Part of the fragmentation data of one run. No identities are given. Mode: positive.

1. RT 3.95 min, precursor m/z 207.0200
115.9642/100  133.9748/31  184.0017/13  165.9914/7  165.1140/7  116.9725/6  156.9908/6

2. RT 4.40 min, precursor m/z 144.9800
121.9663/100  62.9295/19  103.9556/10  144.9822/6

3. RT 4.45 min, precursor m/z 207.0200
115.9642/100  133.9747/34  184.0019/11  165.9909/8  165.1138/7  116.9724/5  156.9908/5

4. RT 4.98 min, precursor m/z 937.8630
229.0016/100  214.9860/47  213.0072/39  247.0119/32  197.0111/13  198.9905/10  230.9810/8  79.0376/8  502.9805/8  231.0137/7  100.0072/7  139.0438/7

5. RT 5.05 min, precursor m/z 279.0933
279.0933/100  219.0569/13  158.9079/6  54.9341/6

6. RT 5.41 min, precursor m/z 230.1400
230.1420/100  148.0867/24  86.0200/7  88.0235/6  84.0745/6  60.9499/6  63.0082/6

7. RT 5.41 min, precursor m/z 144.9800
121.9662/100  62.9295/18  103.9556/10  144.9821/5

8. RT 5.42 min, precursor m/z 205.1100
113.9637/100  131.9742/50  205.1089/28  163.0976/25  164.0814/10  72.9377/6  154.9906/6  188.0824/5  122.0713/5  163.0864/4  162.1032/4  125.0712/4  124.0874/4  188.9064/3  116.0538/3

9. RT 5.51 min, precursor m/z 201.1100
201.1133/100  117.9595/13  160.0866/11  161.0956/11  114.9564/10  159.0906/9  174.1025/9  178.0037/7  175.0980/7  103.9024/7  152.0501/7  96.9299/6

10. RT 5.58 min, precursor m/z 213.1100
129.0476/100  186.1008/76  145.0747/72  145.0431/70  121.9565/68  88.0755/60  202.2169/57  95.0489/52

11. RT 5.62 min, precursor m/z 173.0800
173.0795/100  59.0496/5  132.0807/5  100.0246/4  130.0614/3  83.9659/2  94.9793/2  60.9424/2  71.0917/2

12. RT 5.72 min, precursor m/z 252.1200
252.1231/100  224.0931/52  196.0596/49  192.1127/9  192.0765/9  193.0730/8  89.0602/6  150.0659/6  183.2047/6  62.9058/5

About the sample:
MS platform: Q Exactive
Method: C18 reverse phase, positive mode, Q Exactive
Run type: blank
Project: ONR Primary - Stool
Keywords: sleep, GNPS, ONR, Stool, Metabolomics
